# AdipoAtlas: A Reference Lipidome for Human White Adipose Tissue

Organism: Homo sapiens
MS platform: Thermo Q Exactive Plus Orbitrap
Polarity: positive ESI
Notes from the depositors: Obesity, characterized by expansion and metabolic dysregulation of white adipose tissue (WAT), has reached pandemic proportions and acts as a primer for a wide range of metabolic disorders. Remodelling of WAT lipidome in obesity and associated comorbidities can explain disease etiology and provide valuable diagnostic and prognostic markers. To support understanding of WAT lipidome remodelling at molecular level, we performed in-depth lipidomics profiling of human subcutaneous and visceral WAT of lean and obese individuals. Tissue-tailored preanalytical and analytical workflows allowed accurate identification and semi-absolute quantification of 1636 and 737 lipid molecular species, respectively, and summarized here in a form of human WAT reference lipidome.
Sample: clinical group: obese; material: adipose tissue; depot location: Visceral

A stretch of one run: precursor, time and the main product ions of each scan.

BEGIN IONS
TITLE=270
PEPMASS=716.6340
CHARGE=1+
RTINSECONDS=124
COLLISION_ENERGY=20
57.0343 9
59.0502 34
73.0292 9
89.0604 92
101.0603 75
117.0918 19
133.0862 100
147.8456 9
175.1320 10
177.1124 49
203.8070 8
221.1390 9
227.8992 8
237.2060 9
385.8160 12
472.1563 8
503.3051 29
END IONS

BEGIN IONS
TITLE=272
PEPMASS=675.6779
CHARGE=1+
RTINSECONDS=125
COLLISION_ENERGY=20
59.0502 82
63.0616 24
89.0604 30
117.0913 73
119.0858 25
175.1331 31
267.1234 36
310.7417 24
323.1869 60
324.1891 100
415.1760 28
416.1776 47
433.1884 46
434.1898 75
471.2392 47
472.2415 45
490.2540 50
528.3029 91
END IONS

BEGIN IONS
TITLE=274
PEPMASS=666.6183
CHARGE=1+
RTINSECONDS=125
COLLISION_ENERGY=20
59.0500 100
89.0604 28
117.0915 59
133.0860 26
135.0770 24
143.1864 23
355.3767 26
END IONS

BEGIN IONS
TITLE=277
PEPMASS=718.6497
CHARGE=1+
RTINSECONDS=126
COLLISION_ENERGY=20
59.0500 99
89.0607 100
133.0863 95
178.2235 55
184.0733 93
224.0694 51
611.1266 70
713.2645 64
END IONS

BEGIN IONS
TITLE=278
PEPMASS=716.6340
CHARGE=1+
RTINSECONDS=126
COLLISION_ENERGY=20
59.0501 32
73.0292 13
87.0452 13
89.0604 92
101.0604 77
117.0915 29
131.0707 8
133.0771 14
133.0862 100
175.0981 10
175.1146 12
175.1323 9
177.1121 53
233.1755 12
271.0515 9
385.8148 20
473.0237 9
503.3056 23
END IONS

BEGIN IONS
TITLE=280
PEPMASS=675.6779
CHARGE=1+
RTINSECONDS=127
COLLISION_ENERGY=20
59.0501 40
71.0812 100
71.0856 58
71.0884 17
89.0603 13
117.0913 28
133.0858 13
267.1227 28
323.1853 25
324.1887 26
415.1760 14
416.1797 17
433.1859 22
434.1882 21
472.2414 24
489.2483 13
490.2497 19
528.3033 30
END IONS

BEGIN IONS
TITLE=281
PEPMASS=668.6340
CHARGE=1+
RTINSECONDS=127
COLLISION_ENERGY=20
59.0501 100
89.0082 47
117.0913 76
139.0933 59
199.1323 65
215.1275 61
351.8379 56
375.4370 50
470.3907 56
632.4473 63
END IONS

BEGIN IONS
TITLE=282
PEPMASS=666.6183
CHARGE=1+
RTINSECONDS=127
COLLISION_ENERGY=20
59.0500 100
89.0604 21
115.0764 25
117.0915 71
175.1328 48
203.8978 16
274.1978 19
279.2038 16
283.2626 25
318.8488 20
556.2961 20
END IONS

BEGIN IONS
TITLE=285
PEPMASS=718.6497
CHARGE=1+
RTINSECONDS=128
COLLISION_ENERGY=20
89.0604 100
133.0864 68
133.8558 50
177.1121 57
184.0734 77
217.0036 48
233.1735 49
244.8384 49
686.7988 53
END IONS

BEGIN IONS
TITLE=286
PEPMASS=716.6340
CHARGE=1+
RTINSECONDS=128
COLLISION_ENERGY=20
59.0500 49
73.0292 10
87.0449 15
89.0604 81
101.0603 88
107.9896 9
117.0913 45
133.0862 100
175.1334 14
177.1121 43
201.0587 8
385.8148 20
400.0045 9
503.3073 16
END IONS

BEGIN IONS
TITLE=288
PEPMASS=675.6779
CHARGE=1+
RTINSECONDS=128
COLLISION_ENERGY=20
59.0501 75
89.0605 27
117.0914 61
267.1226 57
268.1260 38
281.7070 18
323.1848 95
324.1887 67
415.1725 29
416.1799 50
433.1876 55
434.1888 80
471.2371 28
472.2469 83
489.2460 34
490.2512 74
527.3013 31
528.3005 100
END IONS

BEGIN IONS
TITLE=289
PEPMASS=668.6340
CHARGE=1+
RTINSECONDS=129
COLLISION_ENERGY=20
59.0500 19
71.0796 37
71.0844 100
71.0875 16
87.0449 8
89.0606 10
169.9695 9
183.9212 7
199.1321 14
215.1280 8
385.8922 8
397.3354 8
409.3257 8
542.4769 10
598.0149 10
END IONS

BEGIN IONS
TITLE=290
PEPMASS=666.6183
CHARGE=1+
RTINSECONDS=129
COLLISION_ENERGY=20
57.0342 10
59.0501 100
87.0449 11
89.0599 12
115.0757 14
117.0914 62
118.0948 13
133.0868 15
175.1328 32
177.1132 10
233.1737 14
283.2644 13
570.5880 10
639.7210 11
END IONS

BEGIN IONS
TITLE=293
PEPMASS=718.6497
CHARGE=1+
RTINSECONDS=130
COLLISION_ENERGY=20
84.0256 44
85.9969 56
87.9282 50
89.0603 100
117.0914 53
133.0864 72
184.0727 71
344.0980 52
END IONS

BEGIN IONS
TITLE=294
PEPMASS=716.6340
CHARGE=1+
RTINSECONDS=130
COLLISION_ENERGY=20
57.0343 19
59.0502 65
87.0448 17
87.9662 13
89.0604 100
91.0511 15
101.0605 94
117.0916 44
133.0859 98
151.8116 13
175.1329 20
177.1127 52
300.3462 13
385.8138 15
422.2400 13
494.2267 13
503.3078 21
531.7709 13
END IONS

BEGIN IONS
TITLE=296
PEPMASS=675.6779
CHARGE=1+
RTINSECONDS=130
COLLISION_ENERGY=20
59.0502 59
115.0760 21
117.0914 53
175.1335 25
267.1227 56
268.1265 36
323.1868 99
324.1898 71
416.1761 29
433.1858 63
434.1885 86
471.2365 21
472.2412 66
489.2484 35
490.2570 71
528.3051 100
546.3142 32
584.3667 27
END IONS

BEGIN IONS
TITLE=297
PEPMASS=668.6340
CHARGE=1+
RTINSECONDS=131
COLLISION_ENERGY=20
59.0501 99
89.0604 69
98.9150 45
117.0916 67
199.1327 100
210.1407 54
215.1302 96
230.0000 60
295.0117 51
380.3831 49
415.0042 48
482.6768 67
525.5715 61
529.1013 52
650.5425 55
END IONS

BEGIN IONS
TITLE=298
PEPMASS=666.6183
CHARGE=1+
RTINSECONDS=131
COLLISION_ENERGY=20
57.0345 9
59.0501 74
71.0788 22
71.0840 100
73.0293 8
87.0445 9
89.0605 11
115.0756 16
117.0913 55
118.0944 8
133.0862 10
168.1078 7
175.1331 25
214.2303 7
225.8304 8
233.1755 11
282.9895 7
283.2640 13
END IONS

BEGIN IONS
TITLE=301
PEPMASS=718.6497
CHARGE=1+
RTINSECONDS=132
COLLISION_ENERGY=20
89.0604 77
104.0287 54
133.0856 100
177.1126 64
315.1599 60
END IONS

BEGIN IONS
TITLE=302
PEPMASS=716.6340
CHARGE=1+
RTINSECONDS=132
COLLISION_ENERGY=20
57.0343 9
59.0501 54
87.0446 17
89.0604 56
101.0602 72
117.0912 41
131.0889 12
133.0862 100
169.0911 9
175.1328 23
177.1126 45
231.9545 9
233.1750 11
282.8708 10
285.0874 10
385.8125 21
456.3540 10
503.3072 17
END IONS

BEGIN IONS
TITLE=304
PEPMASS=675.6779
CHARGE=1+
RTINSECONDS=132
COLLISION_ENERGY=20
59.0501 38
89.0605 26
117.0914 49
119.0861 22
267.1219 56
268.1262 30
323.1853 93
324.1888 91
415.1735 27
416.1782 33
433.1862 53
434.1904 94
471.2382 32
472.2423 78
490.2521 50
527.2994 29
528.3043 100
546.3140 25
END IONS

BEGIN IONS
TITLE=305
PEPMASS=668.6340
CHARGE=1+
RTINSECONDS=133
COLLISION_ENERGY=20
54.0295 40
58.9113 36
59.0502 72
89.0605 53
116.1444 40
133.0858 67
199.1334 100
215.1276 53
258.0090 44
465.9359 55
540.6224 41
END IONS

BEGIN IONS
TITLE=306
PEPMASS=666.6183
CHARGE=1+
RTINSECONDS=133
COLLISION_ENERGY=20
59.0501 100
73.0657 22
87.0448 11
89.0606 15
115.0760 10
117.0912 77
145.1224 13
162.7977 8
175.1328 36
233.1756 23
238.2539 8
242.1233 8
283.2629 17
387.8340 8
END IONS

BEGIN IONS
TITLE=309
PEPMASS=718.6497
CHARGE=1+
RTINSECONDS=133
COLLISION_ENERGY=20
59.0501 70
70.0601 48
89.0603 90
96.8951 43
133.0860 100
418.1959 45
513.9291 50
END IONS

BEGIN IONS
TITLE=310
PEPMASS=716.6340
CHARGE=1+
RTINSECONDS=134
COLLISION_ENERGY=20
59.0500 73
60.0565 12
73.0294 13
87.0450 15
89.0605 100
101.0600 94
103.0410 10
117.0914 31
128.9357 12
133.0860 93
175.1323 18
177.1125 43
191.8467 11
233.1754 20
283.1737 15
309.2783 13
385.8139 27
503.3022 13
END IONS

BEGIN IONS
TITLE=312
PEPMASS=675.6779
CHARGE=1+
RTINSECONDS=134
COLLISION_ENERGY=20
59.0501 48
117.0915 44
119.0858 27
175.1333 16
267.1225 56
268.1267 33
323.1852 79
324.1891 61
415.1749 34
416.1788 54
433.1871 52
434.1877 83
471.2383 36
472.2417 63
489.2486 26
490.2525 64
528.3044 100
546.3121 19
END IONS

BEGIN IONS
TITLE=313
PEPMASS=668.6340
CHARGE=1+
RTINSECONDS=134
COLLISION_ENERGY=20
59.0501 100
89.0604 61
117.0912 56
133.0859 60
137.1338 41
145.9200 36
161.0052 44
199.1333 71
215.1281 52
234.8836 43
244.1908 41
257.0206 59
369.2999 62
412.3076 46
634.9725 47
END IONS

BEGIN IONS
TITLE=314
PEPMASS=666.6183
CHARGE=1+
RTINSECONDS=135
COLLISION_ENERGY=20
57.0345 8
59.0501 100
73.0656 45
117.0914 72
118.0947 11
133.0865 9
145.1223 22
175.1335 32
209.0661 8
233.1749 14
234.1783 7
248.2630 7
275.1454 7
283.2631 14
322.2695 7
END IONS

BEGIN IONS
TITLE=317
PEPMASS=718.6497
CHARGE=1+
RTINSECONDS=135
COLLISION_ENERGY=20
59.0499 60
87.0448 56
89.0606 100
99.8576 45
116.9233 38
117.0910 59
122.8549 40
133.0863 75
184.0728 50
332.2560 43
488.9342 45
END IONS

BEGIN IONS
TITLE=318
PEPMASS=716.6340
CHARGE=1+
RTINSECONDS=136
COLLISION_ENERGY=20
59.0501 53
73.0294 14
87.0449 12
89.0603 57
93.1116 10
101.0603 66
103.0863 8
115.0754 10
117.0916 34
133.0862 100
175.1333 13
177.1127 34
221.1382 8
233.1743 9
309.2791 10
328.0650 8
385.8094 16
503.3071 18
END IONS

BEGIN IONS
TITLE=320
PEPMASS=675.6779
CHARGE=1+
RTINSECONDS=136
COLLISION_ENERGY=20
59.0501 41
117.0914 36
119.0860 23
267.1230 69
268.1260 32
323.1860 95
324.1891 75
415.1754 44
416.1794 43
433.1832 59
434.1909 83
471.2375 35
472.2424 61
489.2487 29
490.2527 65
527.3031 26
528.3040 100
546.3167 18
END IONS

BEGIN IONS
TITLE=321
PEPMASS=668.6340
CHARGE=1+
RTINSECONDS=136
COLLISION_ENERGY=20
51.0089 51
59.0500 71
88.8750 56
89.0604 77
117.0913 79
133.0860 92
190.8102 48
198.9130 48
412.3105 100
466.0204 54
644.0039 57
END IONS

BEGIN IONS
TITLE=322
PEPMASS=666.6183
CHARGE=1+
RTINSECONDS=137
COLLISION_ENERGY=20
51.9022 6
57.0343 11
59.0501 100
60.0536 8
73.0655 25
89.0605 10
110.0610 7
117.0913 70
133.0859 8
145.1227 13
171.8834 6
172.9995 6
175.1325 36
233.1745 17
283.2632 16
318.8460 8
365.2129 6
END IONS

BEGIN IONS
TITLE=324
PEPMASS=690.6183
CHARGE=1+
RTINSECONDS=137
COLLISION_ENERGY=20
51.0691 31
59.0501 100
73.0294 32
89.0604 52
115.0760 36
117.0914 71
133.0863 55
171.1383 60
378.2654 59
427.5227 33
510.4864 36
629.9131 39
END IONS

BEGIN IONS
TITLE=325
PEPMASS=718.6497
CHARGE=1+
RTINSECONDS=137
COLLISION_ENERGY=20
59.0500 7
71.0831 100
71.0862 15
89.0603 9
133.0861 10
184.0729 7
236.0307 6
259.1691 7
336.0036 6
445.9807 7
END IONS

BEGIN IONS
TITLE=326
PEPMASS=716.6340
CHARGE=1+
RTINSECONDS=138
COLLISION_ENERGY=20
56.9186 6
59.0501 39
60.0567 12
73.0289 6
87.0449 18
89.0604 79
101.0603 48
117.0916 29
131.0701 10
133.0861 100
175.1329 11
177.1124 37
221.1373 12
233.1736 8
301.3627 7
309.2795 10
385.8145 14
503.3071 15
END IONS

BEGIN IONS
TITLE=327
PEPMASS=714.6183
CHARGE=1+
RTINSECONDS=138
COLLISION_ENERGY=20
59.0500 34
60.9469 13
65.0280 17
82.0391 15
89.0604 39
101.0601 17
133.0862 43
175.1348 18
255.2334 17
283.2626 100
505.1549 18
608.9476 18
END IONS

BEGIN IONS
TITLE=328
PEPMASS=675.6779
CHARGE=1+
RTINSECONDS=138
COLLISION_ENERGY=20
59.0501 37
117.0915 31
119.0860 21
267.1227 56
268.1256 31
323.1847 97
324.1889 80
415.1739 37
416.1776 50
433.1862 67
434.1879 89
471.2379 40
472.2414 64
489.2496 31
490.2529 68
527.3013 26
528.3046 100
546.3138 21
END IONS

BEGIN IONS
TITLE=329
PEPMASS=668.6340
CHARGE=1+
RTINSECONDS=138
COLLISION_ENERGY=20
59.0500 100
68.0304 39
83.8849 42
89.0609 69
117.0911 65
133.0862 65
250.1195 43
298.1242 43
319.7326 45
369.2942 58
412.3139 50
419.9133 43
457.2132 48
521.9788 56
END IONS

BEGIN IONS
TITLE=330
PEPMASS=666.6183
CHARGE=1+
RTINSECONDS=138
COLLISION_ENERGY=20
57.0345 8
59.0501 100
73.0657 35
87.0444 6
89.0603 9
98.0271 6
115.0766 9
117.0914 63
118.0950 9
133.0866 9
136.8405 6
145.1224 20
175.1328 31
233.1748 25
279.9985 7
283.2632 13
291.2142 6
338.3517 7
END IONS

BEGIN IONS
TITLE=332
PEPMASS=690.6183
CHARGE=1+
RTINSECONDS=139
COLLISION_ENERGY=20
57.9671 47
58.9397 60
59.0502 68
79.9654 49
80.9550 48
87.0447 57
89.0605 66
117.0915 95
133.0862 100
152.8072 52
171.1378 85
187.0348 63
291.1512 50
378.2673 98
554.3765 60
627.9419 58
END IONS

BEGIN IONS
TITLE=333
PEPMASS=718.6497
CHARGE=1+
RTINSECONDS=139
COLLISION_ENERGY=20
59.0499 38
89.0604 63
133.0862 100
183.0208 40
184.0732 61
356.2849 34
462.1796 35
685.5326 41
END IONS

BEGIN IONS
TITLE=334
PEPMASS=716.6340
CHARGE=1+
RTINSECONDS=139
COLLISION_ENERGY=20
59.0502 42
71.0823 94
71.0858 14
87.0447 12
89.0605 72
101.0603 36
103.0760 9
115.0759 7
117.0915 29
133.0861 100
175.1329 10
177.1123 53
221.1391 8
309.1340 9
309.2798 9
385.8154 8
457.1870 9
503.3076 31
END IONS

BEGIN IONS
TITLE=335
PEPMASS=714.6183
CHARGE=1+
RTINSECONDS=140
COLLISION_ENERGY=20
54.9965 13
57.0707 14
59.0501 27
87.0447 31
89.0602 33
101.0602 22
117.0916 22
133.0861 30
177.1123 16
199.1905 12
210.9761 12
283.2640 100
354.1611 16
354.2020 16
450.5335 15
END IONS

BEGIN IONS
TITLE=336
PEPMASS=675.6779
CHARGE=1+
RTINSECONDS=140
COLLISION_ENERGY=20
59.0500 25
117.0913 21
119.0859 19
267.1226 65
268.1261 31
323.1853 92
324.1891 92
415.1755 40
416.1785 37
433.1864 48
434.1897 98
471.2361 18
472.2416 67
489.2486 33
490.2523 68
527.2982 37
528.3046 100
546.3111 23
END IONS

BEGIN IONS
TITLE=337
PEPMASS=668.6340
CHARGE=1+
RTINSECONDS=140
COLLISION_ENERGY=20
59.0501 100
73.0656 50
87.0445 42
89.0604 50
111.9512 41
117.0917 76
133.0864 50
174.0731 51
230.1830 41
412.3096 99
587.1625 48
END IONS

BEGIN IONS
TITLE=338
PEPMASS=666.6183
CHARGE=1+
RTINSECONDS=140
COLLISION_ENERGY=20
57.0345 11
59.0501 100
60.0535 6
73.0656 59
87.0450 6
89.9844 6
115.0755 8
117.0914 72
118.0947 8
133.0856 8
145.1224 21
175.1328 27
176.1366 9
233.1742 16
275.7893 5
283.2613 12
314.2054 5
557.0811 6
END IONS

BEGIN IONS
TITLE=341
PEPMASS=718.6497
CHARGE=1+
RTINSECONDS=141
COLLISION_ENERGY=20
59.0501 36
73.9048 24
89.0604 66
133.0864 100
177.1122 36
346.2539 28
507.8160 28
709.9839 28
END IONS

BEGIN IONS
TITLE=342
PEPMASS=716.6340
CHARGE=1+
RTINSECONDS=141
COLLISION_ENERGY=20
59.0500 32
60.0566 14
87.0448 8
89.0604 91
101.0602 37
117.0916 26
131.0709 11
133.0862 100
175.0960 10
175.1333 11
177.1123 58
221.1388 9
309.1346 15
309.2799 9
365.1965 7
385.8126 14
475.1957 11
503.3058 30
END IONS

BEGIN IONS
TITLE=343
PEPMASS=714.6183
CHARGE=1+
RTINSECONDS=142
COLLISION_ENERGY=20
54.0391 10
59.0501 25
68.0877 9
71.0795 69
71.0841 100
71.0871 22
87.0445 12
89.0603 29
117.0912 19
133.0862 19
177.1127 12
283.2628 46
325.0686 12
477.1694 10
600.4681 15
END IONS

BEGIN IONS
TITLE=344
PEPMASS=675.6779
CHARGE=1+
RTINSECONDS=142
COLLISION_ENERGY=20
59.0500 18
117.0915 16
119.0857 13
267.1231 63
268.1257 32
323.1856 96
324.1891 78
415.1745 26
416.1790 46
433.1866 54
434.1893 87
471.2383 33
472.2418 58
489.2499 26
490.2523 65
527.2991 24
528.3046 100
546.3150 23
END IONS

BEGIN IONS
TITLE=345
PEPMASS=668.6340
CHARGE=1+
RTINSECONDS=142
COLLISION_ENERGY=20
59.0500 100
73.0657 47
80.0243 36
89.0604 49
117.0913 93
133.0858 58
199.1333 71
223.0676 39
250.9576 38
369.2977 52
369.7215 37
412.3095 62
605.3528 43
END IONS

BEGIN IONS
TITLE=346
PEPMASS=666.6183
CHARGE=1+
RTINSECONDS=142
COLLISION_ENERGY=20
52.0464 5
57.0344 7
59.0501 100
73.0656 39
87.0446 7
89.0603 8
106.0483 5
115.0756 14
117.0913 53
118.0946 6
133.0861 10
145.1224 17
147.9672 5
166.1280 6
175.1326 23
233.1756 12
283.2634 10
488.0177 5
END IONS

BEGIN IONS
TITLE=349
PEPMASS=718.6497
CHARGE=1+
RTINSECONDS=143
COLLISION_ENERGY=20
56.9793 25
59.0500 37
81.8761 26
87.0066 23
87.0445 31
89.0602 87
107.9937 24
117.0911 29
133.0860 100
177.1126 41
184.0735 45
250.9780 30
577.2001 28
END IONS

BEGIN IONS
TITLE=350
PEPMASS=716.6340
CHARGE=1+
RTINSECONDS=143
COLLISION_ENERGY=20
59.0502 28
60.0565 8
87.0447 11
89.0603 71
101.0602 25
117.0914 15
133.0860 100
175.1328 7
177.1122 54
221.1380 10
233.1749 8
309.1335 15
365.1967 14
385.8112 7
457.1861 10
475.1980 13
503.3062 34
513.2471 7
END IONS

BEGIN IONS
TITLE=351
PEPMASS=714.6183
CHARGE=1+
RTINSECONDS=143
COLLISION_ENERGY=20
59.0500 38
64.8848 16
73.0292 17
89.0604 21
101.0599 34
117.0915 32
133.0860 24
164.0495 18
283.2635 100
559.6088 17
679.5651 18
END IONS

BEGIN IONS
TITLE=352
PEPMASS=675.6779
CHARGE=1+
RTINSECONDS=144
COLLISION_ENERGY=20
59.0501 26
71.0814 100
117.0914 20
267.1223 63
268.1265 35
323.1851 92
324.1885 71
415.1749 36
416.1776 43
433.1852 58
434.1893 76
471.2373 37
472.2398 78
489.2460 31
490.2520 78
527.3008 31
528.3033 97
546.3109 18
END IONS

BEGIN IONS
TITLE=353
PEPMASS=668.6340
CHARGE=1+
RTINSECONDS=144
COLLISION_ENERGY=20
59.0502 98
89.0604 72
117.0912 39
126.9201 29
133.0859 69
137.1834 30
199.1324 100
340.8292 38
412.3084 55
END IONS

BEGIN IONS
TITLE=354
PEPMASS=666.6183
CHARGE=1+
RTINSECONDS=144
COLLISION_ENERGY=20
57.0345 8
59.0501 100
73.0656 21
87.0447 8
89.0601 8
99.0811 8
115.0761 12
117.0914 64
118.0947 12
133.0859 12
145.1219 8
154.9483 5
175.1328 29
176.1358 6
193.0498 5
233.1750 21
415.2851 6
END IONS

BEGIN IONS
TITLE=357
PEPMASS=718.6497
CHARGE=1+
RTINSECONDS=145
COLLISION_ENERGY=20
59.0501 47
65.0820 33
89.0603 100
133.0856 87
177.1120 54
184.0731 75
324.7256 37
339.3333 35
449.1050 37
472.2234 40
END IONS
